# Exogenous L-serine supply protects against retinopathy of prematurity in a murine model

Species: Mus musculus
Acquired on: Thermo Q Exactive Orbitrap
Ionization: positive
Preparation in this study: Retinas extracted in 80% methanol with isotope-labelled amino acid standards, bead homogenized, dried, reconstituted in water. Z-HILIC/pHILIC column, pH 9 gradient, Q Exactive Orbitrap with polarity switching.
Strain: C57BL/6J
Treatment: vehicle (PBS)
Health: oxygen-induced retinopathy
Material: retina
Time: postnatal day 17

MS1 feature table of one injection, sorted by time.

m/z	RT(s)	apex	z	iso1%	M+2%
328.1129	691	1.1e5	-	-	-
495.1084	691	9.4e4	-	-	-
185.1641	691	9.3e4	-	-	-
398.0321	691	8.3e4	-	-	-
78.3576	691	6.1e4	-	-	-
620.1232	691	4.7e4	-	-	-
337.0565	691	4.5e4	-	-	-
92.0468	691	4.5e4	-	-	-
213.0393	691	4.2e4	-	-	-
195.0158	691	3.7e4	-	-	-
505.0556	691	3.3e4	-	-	-
420.3308	691	2.9e4	-	-	-
67.1586	691	2.4e4	-	-	-
139.0549	692	2.3e5	-	-	-
530.0231	692	1.4e5	1	13	-
233.1124	692	1.3e5	-	-	-
245.0793	692	1.2e5	-	-	-
199.1797	692	7.3e4	-	-	-
345.1395	692	5.2e4	-	-	-
109.0761	692	3.9e4	-	-	-
655.0381	692	2.6e4	-	-	-
574.7735	692	2.3e4	-	-	-
107.0656	694	2.5e5	-	-	-
114.0663	694	8.9e4	-	-	-
423.0774	694	4.7e4	-	-	-
124.0725	694	3.8e4	-	-	-
290.0194	695	8.0e4	-	-	-
126.1023	695	5.8e4	-	-	-
134.0727	695	2.7e4	-	-	-
348.0692	695	2.4e4	-	-	-
171.0888	695	2.3e4	-	-	-
275.0517	696	1.1e5	-	-	-
584.0875	696	9.6e4	-	-	-
422.0348	696	9.2e4	-	-	-
187.1071	696	8.7e4	-	-	-
428.0357	696	8.5e4	-	-	-
95.0607	696	8.1e4	-	-	-
205.1175	696	7.7e4	-	-	-
97.0287	696	6.2e4	-	-	-
497.1136	696	5.8e4	-	-	-
